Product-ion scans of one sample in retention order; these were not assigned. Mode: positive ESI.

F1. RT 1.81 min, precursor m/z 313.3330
* 296.323 / 999
* 295.026 / 801
* 257.064 / 424
* 253.024 / 396
* 295.898 / 396
* 253.301 / 359
* 191.053 / 356
* 285.303 / 354
* 277.115 / 345
* 297.740 / 324
* 266.928 / 319
* 221.178 / 291
* 156.053 / 253
* 267.131 / 238

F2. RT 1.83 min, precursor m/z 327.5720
* 231.137 / 999
* 267.116 / 665
* 311.162 / 423
* 199.018 / 409
* 314.084 / 386
* 309.132 / 318
* 229.984 / 316
* 229.209 / 307
* 291.095 / 282
* 282.116 / 239
* 232.272 / 230
* 313.115 / 224
* 202.115 / 197
* 260.021 / 184

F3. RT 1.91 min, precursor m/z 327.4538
* 308.209 / 999
* 145.147 / 806
* 231.037 / 726
* 213.059 / 545
* 199.094 / 544
* 217.085 / 541
* 312.305 / 468
* 306.053 / 460
* 301.928 / 411
* 254.085 / 397
* 228.994 / 390
* 267.147 / 366
* 230.116 / 352
* 243.116 / 348

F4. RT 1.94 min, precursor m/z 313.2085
* 149.099 / 999
* 253.146 / 877
* 225.078 / 798
* 213.005 / 793
* 295.080 / 738
* 123.073 / 660
* 228.179 / 609
* 239.084 / 608
* 294.366 / 604
* 254.178 / 541
* 201.053 / 537
* 267.240 / 475
* 304.116 / 464
* 257.320 / 422

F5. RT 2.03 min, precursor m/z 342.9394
* 231.049 / 999
* 123.105 / 688
* 325.256 / 552
* 285.241 / 429
* 169.907 / 401
* 151.099 / 381
* 215.141 / 331
* 139.083 / 322
* 121.053 / 305
* 224.022 / 279
* 322.899 / 266
* 232.147 / 253
* 257.304 / 250
* 102.053 / 249

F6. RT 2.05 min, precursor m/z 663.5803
* 607.294 / 999
* 551.277 / 942
* 552.332 / 428
* 608.208 / 247
* 496.339 / 233
* 495.285 / 177
* 608.387 / 124
* 335.167 / 116
* 343.098 / 106
* 553.387 / 96
* 520.054 / 93
* 622.682 / 91
* 625.868 / 77
* 359.084 / 71

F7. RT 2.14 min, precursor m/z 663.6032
* 607.270 / 999
* 551.198 / 884
* 608.312 / 603
* 495.123 / 358
* 552.236 / 327
* 496.247 / 230
* 552.401 / 163
* 334.034 / 162
* 330.023 / 137
* 343.203 / 134
* 601.469 / 133
* 599.945 / 126
* 626.834 / 113
* 495.269 / 107

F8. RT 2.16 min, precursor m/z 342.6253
* 199.098 / 999
* 131.058 / 982
* 323.163 / 897
* 285.270 / 893
* 318.120 / 769
* 227.111 / 715
* 295.187 / 635
* 284.147 / 624
* 326.007 / 588
* 325.165 / 528
* 316.022 / 476
* 297.114 / 459
* 213.084 / 448
* 110.999 / 430

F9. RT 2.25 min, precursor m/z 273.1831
* 203.122 / 999
* 220.967 / 962
* 144.011 / 956
* 175.083 / 834
* 108.990 / 704
* 254.022 / 610
* 255.089 / 585
* 231.121 / 477
* 253.243 / 430
* 148.990 / 358
* 243.084 / 315
* 256.052 / 244
* 182.959 / 243
* 137.084 / 219

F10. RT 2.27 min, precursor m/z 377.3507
* 251.142 / 999
* 159.087 / 413
* 171.033 / 348
* 157.083 / 302
* 197.074 / 291
* 293.073 / 291
* 252.169 / 249
* 237.174 / 157
* 250.111 / 145
* 150.991 / 143
* 358.894 / 143
* 131.084 / 134
* 222.053 / 131
* 222.928 / 128

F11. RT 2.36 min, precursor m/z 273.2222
* 221.069 / 999
* 175.039 / 779
* 245.112 / 776
* 203.022 / 719
* 177.021 / 702
* 229.158 / 455
* 231.277 / 433
* 201.178 / 401
* 217.084 / 335
* 231.022 / 317
* 253.094 / 287
* 189.021 / 229
* 144.178 / 228
* 175.897 / 221

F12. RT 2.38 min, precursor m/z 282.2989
* 265.221 / 999
* 247.182 / 977
* 263.123 / 567
* 245.075 / 277
* 211.207 / 272
* 167.182 / 266
* 138.084 / 216
* 187.085 / 196
* 125.073 / 192
* 263.267 / 166
* 149.118 / 155
* 163.122 / 155
* 219.255 / 139
* 225.803 / 132

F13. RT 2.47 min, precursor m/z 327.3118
* 298.156 / 999
* 228.991 / 962
* 214.053 / 960
* 139.178 / 881
* 164.967 / 792
* 308.960 / 714
* 180.178 / 660
* 211.241 / 624
* 282.961 / 566
* 274.960 / 551
* 251.240 / 524
* 151.022 / 461
* 187.897 / 450
* 199.180 / 446

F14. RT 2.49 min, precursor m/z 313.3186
* 185.084 / 999
* 111.116 / 979
* 293.147 / 686
* 295.168 / 589
* 171.074 / 573
* 279.991 / 533
* 169.084 / 455
* 296.136 / 455
* 268.053 / 448
* 137.116 / 440
* 269.178 / 400
* 201.022 / 327
* 146.866 / 276
* 183.146 / 275

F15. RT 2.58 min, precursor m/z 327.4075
* 199.022 / 999
* 230.975 / 613
* 111.962 / 391
* 215.178 / 358
* 311.147 / 350
* 132.127 / 337
* 314.116 / 335
* 290.178 / 293
* 273.056 / 283
* 248.022 / 279
* 197.147 / 275
* 150.085 / 272
* 229.991 / 266
* 191.079 / 262

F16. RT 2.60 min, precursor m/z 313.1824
* 295.248 / 999
* 228.116 / 885
* 239.027 / 802
* 172.145 / 794
* 213.897 / 704
* 179.095 / 683
* 288.991 / 653
* 151.123 / 557
* 293.122 / 531
* 253.187 / 511
* 187.095 / 502
* 134.054 / 501
* 211.928 / 468
* 216.053 / 450

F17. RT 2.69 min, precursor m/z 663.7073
* 551.259 / 999
* 607.328 / 888
* 608.224 / 368
* 552.323 / 307
* 495.264 / 240
* 449.189 / 163
* 588.990 / 123
* 553.137 / 120
* 610.867 / 115
* 599.779 / 108
* 337.209 / 105
* 583.959 / 88
* 407.991 / 82
* 602.364 / 77

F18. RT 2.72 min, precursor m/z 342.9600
* 167.066 / 999
* 323.048 / 751
* 328.928 / 644
* 131.017 / 594
* 285.182 / 592
* 231.104 / 571
* 311.128 / 500
* 123.124 / 487
* 322.834 / 483
* 305.085 / 463
* 199.040 / 462
* 282.085 / 368
* 299.084 / 367
* 161.084 / 346

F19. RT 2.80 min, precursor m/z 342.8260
* 231.049 / 999
* 251.148 / 980
* 282.960 / 670
* 239.053 / 654
* 325.178 / 605
* 286.272 / 558
* 282.272 / 557
* 308.897 / 523
* 125.053 / 477
* 304.991 / 476
* 230.063 / 390
* 103.991 / 376
* 299.147 / 363
* 109.115 / 363

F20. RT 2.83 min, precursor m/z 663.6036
* 607.322 / 999
* 551.211 / 592
* 495.236 / 207
* 552.253 / 203
* 608.127 / 186
* 336.172 / 145
* 549.356 / 131
* 608.454 / 129
* 496.133 / 92
* 553.333 / 90
* 618.069 / 80
* 652.897 / 77
* 407.272 / 77
* 616.749 / 72

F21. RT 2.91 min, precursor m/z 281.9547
* 247.225 / 999
* 180.050 / 686
* 165.181 / 604
* 265.151 / 590
* 265.327 / 517
* 245.242 / 433
* 181.126 / 403
* 163.212 / 389
* 263.127 / 351
* 263.277 / 294
* 205.116 / 290
* 164.928 / 280
* 137.021 / 274
* 123.147 / 272

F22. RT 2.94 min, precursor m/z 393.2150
* 268.138 / 999
* 376.274 / 816
* 249.153 / 779
* 269.100 / 735
* 267.098 / 670
* 306.241 / 651
* 248.085 / 606
* 210.987 / 589
* 383.241 / 495
* 213.054 / 448
* 278.136 / 383
* 226.876 / 380
* 387.850 / 380
* 148.971 / 368

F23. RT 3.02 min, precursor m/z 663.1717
* 607.309 / 999
* 551.274 / 685
* 552.270 / 322
* 495.209 / 298
* 549.300 / 257
* 608.365 / 170
* 496.302 / 141
* 608.160 / 124
* 607.559 / 119
* 644.084 / 119
* 627.865 / 105
* 595.178 / 102
* 496.501 / 102
* 460.928 / 99

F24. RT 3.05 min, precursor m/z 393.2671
* 268.112 / 999
* 376.195 / 665
* 251.158 / 349
* 375.005 / 323
* 269.152 / 297
* 199.082 / 269
* 371.260 / 258
* 197.209 / 252
* 225.178 / 236
* 372.773 / 223
* 328.010 / 202
* 253.024 / 194
* 267.104 / 192
* 322.332 / 190

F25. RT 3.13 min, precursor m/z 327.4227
* 199.037 / 999
* 165.116 / 860
* 313.241 / 809
* 175.053 / 721
* 308.974 / 711
* 158.982 / 693
* 230.996 / 650
* 115.022 / 610
* 310.129 / 602
* 230.078 / 552
* 181.928 / 524
* 192.079 / 484
* 292.178 / 473
* 296.125 / 468

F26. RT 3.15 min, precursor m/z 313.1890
* 295.130 / 999
* 267.000 / 511
* 296.303 / 463
* 277.058 / 384
* 259.084 / 358
* 224.985 / 333
* 284.980 / 323
* 207.147 / 296
* 281.116 / 268
* 169.053 / 243
* 133.011 / 240
* 100.049 / 236
* 215.053 / 233
* 255.053 / 226

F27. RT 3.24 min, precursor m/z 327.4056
* 283.240 / 999
* 230.999 / 744
* 229.118 / 681
* 297.022 / 534
* 308.967 / 526
* 308.088 / 485
* 325.835 / 478
* 165.043 / 447
* 311.198 / 422
* 137.022 / 409
* 182.991 / 393
* 309.151 / 386
* 157.111 / 359
* 245.115 / 348

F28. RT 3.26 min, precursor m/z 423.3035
* 279.045 / 999
* 405.115 / 411
* 135.024 / 390
* 376.099 / 335
* 251.046 / 321
* 406.051 / 296
* 404.157 / 229
* 290.235 / 213
* 282.335 / 192
* 407.083 / 176
* 335.022 / 164
* 391.069 / 153
* 401.116 / 148
* 403.117 / 145

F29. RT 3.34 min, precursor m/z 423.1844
* 279.055 / 999
* 406.101 / 219
* 405.129 / 176
* 251.096 / 136
* 403.867 / 117
* 404.130 / 115
* 209.866 / 104
* 417.928 / 100
* 395.103 / 87
* 399.371 / 85
* 395.959 / 83
* 246.928 / 71
* 389.968 / 69
* 329.865 / 68

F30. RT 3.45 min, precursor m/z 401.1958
* 382.018 / 999
* 133.095 / 903
* 357.147 / 880
* 339.145 / 786
* 383.107 / 748
* 384.256 / 660
* 364.178 / 607
* 365.897 / 490
* 162.915 / 422
* 381.063 / 386
* 241.016 / 366
* 158.176 / 364
* 295.082 / 357
* 239.198 / 346

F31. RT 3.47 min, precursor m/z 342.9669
* 327.150 / 999
* 197.115 / 867
* 323.185 / 487
* 199.037 / 409
* 311.105 / 343
* 231.034 / 336
* 189.053 / 333
* 296.991 / 288
* 133.044 / 285
* 311.959 / 274
* 305.066 / 259
* 306.185 / 245
* 324.257 / 234
* 285.118 / 231

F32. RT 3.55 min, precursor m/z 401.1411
* 357.121 / 999
* 145.102 / 819
* 383.969 / 685
* 177.141 / 604
* 385.068 / 603
* 133.087 / 600
* 170.991 / 547
* 339.152 / 489
* 383.124 / 445
* 370.272 / 407
* 382.086 / 402
* 281.178 / 381
* 256.950 / 360
* 257.137 / 348

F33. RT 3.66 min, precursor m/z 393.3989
* 300.068 / 999
* 375.054 / 410
* 216.051 / 355
* 361.096 / 308
* 301.026 / 225
* 268.120 / 99
* 333.089 / 94
* 343.079 / 92
* 217.038 / 87
* 376.110 / 68
* 362.086 / 67
* 267.204 / 40
* 315.024 / 40
* 374.025 / 36

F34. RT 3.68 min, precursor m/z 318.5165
* 147.080 / 999
* 300.122 / 886
* 247.056 / 568
* 299.102 / 406
* 153.056 / 366
* 196.016 / 328
* 301.118 / 299
* 302.201 / 278
* 154.044 / 270
* 257.001 / 267
* 248.016 / 260
* 234.083 / 245
* 256.080 / 244
* 308.053 / 238

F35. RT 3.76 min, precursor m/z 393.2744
* 375.059 / 999
* 300.007 / 733
* 374.046 / 629
* 376.298 / 555
* 268.146 / 479
* 361.111 / 455
* 377.177 / 427
* 375.883 / 292
* 360.015 / 240
* 348.029 / 239
* 302.015 / 211
* 267.246 / 199
* 261.029 / 197
* 334.087 / 183

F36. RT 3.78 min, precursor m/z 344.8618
* 313.011 / 999
* 199.016 / 139
* 325.143 / 128
* 327.203 / 128
* 328.134 / 108
* 314.022 / 83
* 239.141 / 69
* 231.030 / 62
* 313.239 / 62
* 281.991 / 60
* 294.930 / 55
* 314.897 / 53
* 240.022 / 51
* 261.897 / 49

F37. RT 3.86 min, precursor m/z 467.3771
* 451.080 / 999
* 448.217 / 979
* 423.228 / 895
* 420.129 / 892
* 450.136 / 777
* 405.169 / 755
* 449.197 / 669
* 448.955 / 595
* 447.110 / 574
* 431.052 / 535
* 334.098 / 534
* 286.964 / 475
* 424.090 / 473
* 432.151 / 463

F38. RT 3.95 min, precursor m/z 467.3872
* 423.151 / 999
* 448.167 / 903
* 334.093 / 333
* 331.980 / 274
* 302.959 / 230
* 433.063 / 215
* 392.023 / 211
* 405.093 / 208
* 435.021 / 196
* 226.022 / 196
* 333.139 / 194
* 451.123 / 194
* 379.189 / 189
* 238.084 / 188

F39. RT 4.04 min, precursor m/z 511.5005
* 467.223 / 999
* 423.202 / 267
* 423.417 / 214
* 349.033 / 201
* 449.214 / 197
* 463.084 / 181
* 259.085 / 148
* 495.090 / 147
* 425.163 / 143
* 493.158 / 139
* 455.061 / 136
* 492.078 / 133
* 148.022 / 118
* 424.175 / 113

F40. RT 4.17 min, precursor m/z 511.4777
* 467.187 / 999
* 494.056 / 449
* 492.054 / 310
* 425.072 / 286
* 449.122 / 272
* 454.134 / 227
* 480.253 / 225
* 334.273 / 212
* 468.152 / 192
* 493.092 / 189
* 242.990 / 185
* 423.138 / 167
* 500.678 / 166
* 250.053 / 163

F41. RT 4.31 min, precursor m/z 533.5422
* 445.224 / 999
* 489.247 / 957
* 283.104 / 829
* 221.055 / 765
* 515.220 / 655
* 177.050 / 650
* 295.161 / 627
* 215.062 / 528
* 427.201 / 501
* 239.077 / 498
* 514.156 / 444
* 327.179 / 425
* 471.171 / 408
* 339.209 / 366

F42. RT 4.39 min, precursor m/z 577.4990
* 177.029 / 999
* 489.117 / 973
* 533.156 / 928
* 283.177 / 733
* 559.052 / 674
* 295.131 / 664
* 339.127 / 504
* 215.079 / 490
* 221.150 / 443
* 220.889 / 435
* 427.225 / 401
* 309.116 / 392
* 489.331 / 390
* 174.964 / 372

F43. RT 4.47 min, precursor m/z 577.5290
* 533.197 / 999
* 283.133 / 871
* 489.266 / 569
* 559.166 / 516
* 188.962 / 451
* 215.113 / 449
* 239.061 / 447
* 427.197 / 446
* 176.997 / 398
* 415.992 / 359
* 383.074 / 355
* 561.001 / 323
* 513.115 / 321
* 251.104 / 310

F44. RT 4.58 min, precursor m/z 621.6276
* 533.260 / 999
* 239.016 / 848
* 489.186 / 786
* 577.188 / 752
* 259.023 / 692
* 283.196 / 581
* 339.186 / 552
* 602.040 / 487
* 327.120 / 425
* 575.925 / 395
* 340.157 / 389
* 578.251 / 372
* 603.015 / 352
* 427.232 / 336

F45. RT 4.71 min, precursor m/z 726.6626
* 709.306 / 999
* 710.245 / 269
* 709.530 / 112
* 621.308 / 36
* 283.169 / 21

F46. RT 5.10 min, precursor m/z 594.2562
* 577.245 / 999
* 578.215 / 256
* 575.104 / 100
* 297.103 / 69
* 576.091 / 69
* 215.048 / 40
* 562.107 / 35
* 489.228 / 35
* 561.074 / 31
* 359.108 / 30
* 243.086 / 29
* 558.910 / 27
* 279.109 / 26
* 327.065 / 24

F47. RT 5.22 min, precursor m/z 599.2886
* 580.111 / 999
* 581.099 / 712
* 599.284 / 710
* 582.170 / 306
* 583.094 / 227
* 437.164 / 226
* 554.018 / 210
* 391.187 / 195
* 492.989 / 192
* 477.200 / 177
* 295.136 / 167
* 569.030 / 162
* 455.067 / 160
* 484.109 / 157

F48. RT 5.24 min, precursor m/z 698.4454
* 679.186 / 999
* 679.877 / 613
* 681.122 / 473
* 680.219 / 466
* 661.033 / 279
* 581.390 / 268
* 651.728 / 230
* 665.182 / 230
* 569.147 / 226
* 635.168 / 218
* 681.952 / 205
* 667.115 / 205
* 430.209 / 193
* 661.956 / 192

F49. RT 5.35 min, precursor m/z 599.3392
* 581.079 / 999
* 580.189 / 939
* 582.057 / 661
* 583.142 / 656
* 551.162 / 377
* 536.950 / 309
* 562.101 / 303
* 524.209 / 278
* 538.196 / 270
* 305.145 / 257
* 469.180 / 256
* 415.237 / 238
* 577.188 / 224
* 536.192 / 217

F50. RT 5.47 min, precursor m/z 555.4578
* 536.082 / 999
* 539.150 / 864
* 537.193 / 822
* 410.164 / 583
* 301.043 / 417
* 411.214 / 398
* 392.084 / 311
* 538.104 / 309
* 493.076 / 295
* 540.074 / 268
* 464.108 / 267
* 536.920 / 257
* 538.681 / 236
* 460.085 / 231

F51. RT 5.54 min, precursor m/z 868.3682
* 722.410 / 999
* 723.365 / 361
* 414.364 / 187
* 724.387 / 103
* 866.428 / 83
* 848.501 / 72
* 850.400 / 60
* 704.400 / 51
* 415.299 / 50
* 576.353 / 45
* 849.495 / 39
* 720.438 / 38
* 705.399 / 36
* 604.272 / 30

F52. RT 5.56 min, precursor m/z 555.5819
* 414.301 / 999
* 537.101 / 508
* 538.107 / 500
* 536.089 / 360
* 539.088 / 343
* 546.757 / 271
* 524.099 / 246
* 512.185 / 219
* 538.272 / 210
* 547.177 / 193
* 392.052 / 193
* 536.353 / 151
* 437.024 / 145
* 356.995 / 137

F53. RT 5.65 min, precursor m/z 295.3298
* 275.120 / 999
* 256.977 / 522
* 159.115 / 510
* 169.109 / 469
* 237.022 / 450
* 249.076 / 438
* 277.056 / 423
* 266.272 / 397
* 257.218 / 384
* 102.078 / 350
* 250.127 / 342
* 162.084 / 317
* 253.116 / 312
* 240.995 / 309

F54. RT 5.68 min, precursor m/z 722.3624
* 704.362 / 999
* 576.301 / 405
* 705.389 / 355
* 702.274 / 322
* 577.270 / 197
* 414.330 / 171
* 703.356 / 153
* 702.508 / 148
* 705.000 / 127
* 578.267 / 118
* 706.310 / 112
* 669.205 / 97
* 398.296 / 96
* 415.257 / 94

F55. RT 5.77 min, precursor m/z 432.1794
* 415.108 / 999
* 412.241 / 996
* 413.076 / 968
* 414.213 / 947
* 430.255 / 914
* 395.045 / 517
* 397.144 / 360
* 177.048 / 334
* 416.085 / 319
* 388.241 / 288
* 209.143 / 282
* 269.191 / 262
* 251.142 / 255
* 197.014 / 249

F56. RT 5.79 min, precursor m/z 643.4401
* 624.136 / 999
* 626.203 / 839
* 625.095 / 701
* 607.228 / 626
* 623.852 / 342
* 606.006 / 329
* 199.148 / 306
* 625.418 / 306
* 560.209 / 296
* 596.074 / 295
* 626.758 / 275
* 599.270 / 271
* 569.294 / 258
* 608.083 / 250

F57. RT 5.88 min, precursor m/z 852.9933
* 706.417 / 999
* 707.398 / 416
* 398.326 / 179
* 708.351 / 96
* 399.309 / 68
* 380.332 / 45
* 561.314 / 37

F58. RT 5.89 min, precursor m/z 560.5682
* 398.313 / 999
* 399.339 / 319
* 380.339 / 130
* 366.326 / 48
* 400.265 / 37
* 340.210 / 27
* 543.053 / 24

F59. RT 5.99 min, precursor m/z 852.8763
* 706.425 / 999
* 707.379 / 467
* 850.506 / 251
* 688.413 / 171
* 398.352 / 148
* 832.476 / 116
* 708.405 / 108
* 833.449 / 72
* 689.393 / 67
* 560.442 / 62
* 588.388 / 57
* 618.335 / 56
* 704.459 / 32
* 561.352 / 31

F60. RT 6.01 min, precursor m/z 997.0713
* 852.493 / 999
* 834.501 / 676
* 853.493 / 546
* 978.543 / 488
* 764.439 / 450
* 835.470 / 287
* 979.529 / 264
* 765.431 / 233
* 706.414 / 232
* 734.436 / 227
* 707.437 / 170
* 854.453 / 144
* 850.530 / 122
* 735.441 / 110

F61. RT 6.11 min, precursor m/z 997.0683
* 852.506 / 999
* 834.511 / 535
* 853.481 / 487
* 978.497 / 360
* 764.439 / 308
* 706.462 / 290
* 835.495 / 265
* 979.521 / 248
* 734.426 / 224
* 850.521 / 183
* 854.484 / 139
* 765.438 / 139
* 707.423 / 120
* 735.401 / 99

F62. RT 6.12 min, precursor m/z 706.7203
* 560.350 / 999
* 398.355 / 293
* 561.318 / 232
* 399.333 / 98
* 380.323 / 64
* 561.484 / 52
* 562.324 / 51
* 687.042 / 42
* 688.152 / 40
* 689.069 / 38
* 690.170 / 34
* 381.292 / 33
* 366.310 / 29
* 671.022 / 27

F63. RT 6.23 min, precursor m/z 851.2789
* 706.424 / 999
* 707.401 / 352
* 688.402 / 268
* 832.422 / 172
* 398.360 / 127
* 618.329 / 116
* 833.406 / 96
* 588.364 / 95
* 560.385 / 93
* 689.398 / 76
* 704.481 / 66
* 708.386 / 60
* 561.343 / 56
* 834.491 / 48

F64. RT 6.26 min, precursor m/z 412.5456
* 410.273 / 999
* 397.261 / 431
* 396.247 / 183
* 395.231 / 163
* 267.125 / 148
* 394.290 / 101
* 393.205 / 75
* 398.312 / 64
* 173.077 / 57
* 382.214 / 57
* 340.134 / 40
* 383.245 / 36
* 189.176 / 35
* 126.092 / 35

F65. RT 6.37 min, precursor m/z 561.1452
* 281.075 / 999
* 199.112 / 992
* 245.105 / 874
* 263.100 / 793
* 227.111 / 317
* 185.167 / 186
* 209.127 / 128
* 217.094 / 120
* 246.086 / 118
* 181.169 / 114
* 200.114 / 108
* 264.056 / 99
* 157.068 / 83
* 281.863 / 82

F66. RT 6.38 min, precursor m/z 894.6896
* 614.150 / 999
* 334.054 / 793
* 596.109 / 674
* 578.158 / 566
* 318.037 / 275
* 615.112 / 258
* 579.149 / 205
* 316.015 / 195
* 306.061 / 128
* 597.100 / 127
* 612.174 / 121
* 334.971 / 103
* 336.030 / 95
* 474.084 / 91

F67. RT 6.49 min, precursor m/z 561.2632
* 281.070 / 999
* 199.120 / 640
* 245.092 / 631
* 263.073 / 559
* 303.061 / 407
* 227.127 / 256
* 217.101 / 180
* 171.098 / 169
* 185.144 / 165
* 189.085 / 160
* 282.070 / 131
* 183.092 / 131
* 209.109 / 129
* 246.165 / 92

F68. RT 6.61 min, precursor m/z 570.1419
* 551.184 / 999
* 552.170 / 756
* 553.208 / 660
* 550.261 / 491
* 554.203 / 468
* 425.238 / 344
* 509.214 / 231
* 491.240 / 226
* 541.899 / 206
* 533.219 / 199
* 427.263 / 182
* 535.099 / 161
* 543.058 / 152
* 524.963 / 134

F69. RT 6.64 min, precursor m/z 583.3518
* 303.121 / 999
* 564.189 / 324
* 304.110 / 259
* 563.208 / 221
* 565.152 / 209
* 566.188 / 181
* 301.091 / 127
* 439.254 / 106
* 567.148 / 105
* 349.989 / 102
* 547.204 / 82
* 437.199 / 78
* 323.156 / 74
* 321.077 / 58

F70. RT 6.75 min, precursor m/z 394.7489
* 331.993 / 999
* 381.267 / 947
* 375.103 / 923
* 377.237 / 654
* 380.251 / 653
* 231.154 / 473
* 376.162 / 473
* 314.011 / 469
* 173.132 / 430
* 175.005 / 419
* 237.129 / 391
* 166.114 / 390
* 268.099 / 374
* 195.029 / 367

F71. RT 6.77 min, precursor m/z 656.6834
* 610.082 / 999
* 611.075 / 474
* 639.213 / 404
* 331.986 / 383
* 334.043 / 361
* 315.990 / 343
* 513.141 / 242
* 637.280 / 226
* 333.035 / 211
* 612.077 / 196
* 640.183 / 192
* 638.153 / 156
* 512.148 / 151
* 592.111 / 138

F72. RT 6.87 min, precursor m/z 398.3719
* 396.304 / 999
* 327.235 / 700
* 253.113 / 631
* 380.365 / 584
* 379.151 / 531
* 328.189 / 484
* 383.225 / 380
* 157.073 / 330
* 381.206 / 271
* 147.082 / 249
* 196.998 / 218
* 142.081 / 190
* 171.024 / 190
* 145.041 / 176

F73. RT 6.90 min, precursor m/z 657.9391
* 641.216 / 999
* 639.205 / 794
* 640.223 / 551
* 610.097 / 432
* 612.187 / 430
* 638.279 / 416
* 513.209 / 386
* 512.252 / 228
* 619.999 / 227
* 623.138 / 212
* 615.247 / 195
* 514.175 / 194
* 477.236 / 191
* 497.225 / 175

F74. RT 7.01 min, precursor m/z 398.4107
* 379.305 / 999
* 396.296 / 904
* 380.104 / 538
* 198.109 / 530
* 327.372 / 489
* 381.082 / 439
* 269.166 / 314
* 382.236 / 305
* 285.101 / 257
* 263.162 / 253
* 313.130 / 240
* 274.085 / 222
* 353.177 / 210
* 157.167 / 196

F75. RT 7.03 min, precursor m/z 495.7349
* 353.221 / 999
* 479.210 / 396
* 335.227 / 142
* 351.246 / 79
* 477.216 / 55
* 441.260 / 26
* 221.071 / 25
* 440.199 / 24
* 317.169 / 23

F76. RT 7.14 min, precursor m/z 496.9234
* 353.188 / 999
* 479.206 / 542
* 354.192 / 201
* 480.229 / 195
* 351.211 / 97
* 335.163 / 85
* 477.181 / 62
* 235.084 / 31
* 317.167 / 27
* 481.253 / 20

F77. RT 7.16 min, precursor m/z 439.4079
* 421.225 / 999
* 277.217 / 660
* 177.101 / 438
* 403.162 / 258
* 422.208 / 202
* 295.211 / 185
* 339.034 / 158
* 278.177 / 129
* 385.222 / 118
* 321.103 / 110
* 357.181 / 85
* 404.210 / 78
* 420.261 / 73
* 375.247 / 64

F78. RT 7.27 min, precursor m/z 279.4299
* 219.070 / 999
* 260.164 / 672
* 179.085 / 657
* 259.073 / 567
* 233.099 / 513
* 235.122 / 418
* 241.130 / 404
* 167.075 / 398
* 173.032 / 391
* 147.184 / 368
* 177.022 / 361
* 157.053 / 318
* 222.053 / 314
* 172.144 / 309

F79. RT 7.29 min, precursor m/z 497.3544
* 479.207 / 999
* 353.225 / 837
* 480.155 / 334
* 481.241 / 249
* 478.173 / 220
* 461.196 / 188
* 354.171 / 170
* 335.183 / 124
* 467.122 / 89
* 478.346 / 75
* 437.231 / 68
* 310.028 / 61
* 435.147 / 59
* 460.289 / 54

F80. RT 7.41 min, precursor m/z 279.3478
* 221.113 / 999
* 175.132 / 926
* 243.194 / 789
* 259.121 / 711
* 231.056 / 653
* 177.028 / 602
* 108.959 / 502
* 251.085 / 453
* 260.277 / 448
* 160.209 / 439
* 245.042 / 429
* 179.049 / 404
* 149.108 / 396
* 165.058 / 393

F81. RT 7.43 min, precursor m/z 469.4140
* 451.239 / 999
* 433.200 / 555
* 452.145 / 361
* 453.246 / 326
* 315.154 / 273
* 297.077 / 262
* 450.217 / 229
* 357.094 / 199
* 407.184 / 142
* 415.151 / 118
* 424.267 / 114
* 339.084 / 110
* 425.142 / 96
* 423.149 / 94

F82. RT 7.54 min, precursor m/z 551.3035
* 533.216 / 999
* 534.209 / 373
* 532.176 / 253
* 535.207 / 140
* 473.085 / 99
* 516.211 / 67
* 407.170 / 66
* 514.228 / 57
* 506.074 / 56
* 453.145 / 47
* 531.245 / 43
* 439.163 / 42
* 520.188 / 38
* 507.222 / 37

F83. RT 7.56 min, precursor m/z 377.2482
* 359.231 / 999
* 315.160 / 989
* 251.123 / 831
* 313.137 / 816
* 357.193 / 718
* 333.294 / 680
* 263.099 / 608
* 293.126 / 596
* 323.209 / 505
* 358.228 / 480
* 329.995 / 395
* 332.149 / 358
* 346.215 / 356
* 360.166 / 349

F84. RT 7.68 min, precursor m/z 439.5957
* 421.221 / 999
* 403.241 / 479
* 423.233 / 413
* 405.209 / 379
* 422.223 / 350
* 420.200 / 315
* 285.167 / 247
* 281.107 / 221
* 265.112 / 179
* 284.134 / 151
* 393.244 / 133
* 311.148 / 116
* 283.165 / 108
* 404.213 / 103

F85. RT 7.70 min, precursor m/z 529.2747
* 511.217 / 999
* 512.234 / 437
* 510.209 / 193
* 513.180 / 183
* 493.183 / 140
* 469.171 / 103
* 435.178 / 69
* 509.308 / 68
* 468.200 / 66
* 374.250 / 61
* 483.126 / 60
* 328.150 / 60
* 467.245 / 56
* 443.163 / 55

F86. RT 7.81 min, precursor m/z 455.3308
* 437.235 / 999
* 438.212 / 357
* 283.122 / 342
* 419.221 / 277
* 420.234 / 132
* 284.134 / 101
* 401.228 / 92
* 282.141 / 82
* 439.282 / 75
* 265.105 / 70
* 257.136 / 69
* 436.260 / 67
* 239.100 / 57
* 281.128 / 55

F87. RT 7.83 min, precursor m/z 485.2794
* 427.140 / 999
* 428.154 / 330
* 467.198 / 211
* 449.162 / 186
* 411.164 / 153
* 373.063 / 134
* 277.117 / 109
* 468.125 / 85
* 315.054 / 83
* 466.233 / 72
* 175.023 / 70
* 374.162 / 58
* 421.178 / 48
* 431.174 / 47

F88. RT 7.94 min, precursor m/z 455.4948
* 437.225 / 999
* 419.181 / 479
* 438.271 / 292
* 436.181 / 182
* 439.214 / 162
* 283.132 / 157
* 401.175 / 122
* 377.224 / 90
* 309.140 / 89
* 420.288 / 88
* 281.102 / 86
* 295.149 / 81
* 207.127 / 76
* 421.191 / 75

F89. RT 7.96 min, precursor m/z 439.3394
* 285.154 / 999
* 267.175 / 465
* 284.164 / 372
* 421.238 / 359
* 283.139 / 355
* 265.146 / 168
* 403.239 / 159
* 286.165 / 123
* 422.241 / 117
* 419.239 / 96
* 268.135 / 68
* 155.124 / 63
* 263.116 / 52
* 266.142 / 47

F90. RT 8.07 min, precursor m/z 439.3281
* 285.155 / 999
* 421.240 / 528
* 267.133 / 491
* 284.144 / 317
* 283.142 / 316
* 286.129 / 192
* 419.209 / 162
* 403.248 / 160
* 268.143 / 121
* 265.143 / 117
* 420.224 / 97
* 422.220 / 95
* 393.269 / 90
* 423.238 / 85

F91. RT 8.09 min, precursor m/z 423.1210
* 267.116 / 999
* 403.207 / 261
* 268.137 / 208
* 405.239 / 150
* 265.137 / 145
* 266.132 / 140
* 404.241 / 99
* 347.193 / 81
* 251.101 / 75
* 249.128 / 75
* 223.101 / 64
* 195.090 / 63
* 307.174 / 62
* 406.175 / 61

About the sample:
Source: Fungi
Acquired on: amaZon X
Preparation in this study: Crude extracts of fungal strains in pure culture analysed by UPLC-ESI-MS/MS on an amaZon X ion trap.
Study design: Crude extracts of many fungal strains isolated from plant root endosphere were profiled by UPLC-ESI-MS/MS for chemotaxonomy. Each run is a different strain in pure culture.
Method: UPLC-ESI-MS/MS, amaZon X
Setting: root endosphere isolate
Material: crude extract of pure fungal culture
Dataset: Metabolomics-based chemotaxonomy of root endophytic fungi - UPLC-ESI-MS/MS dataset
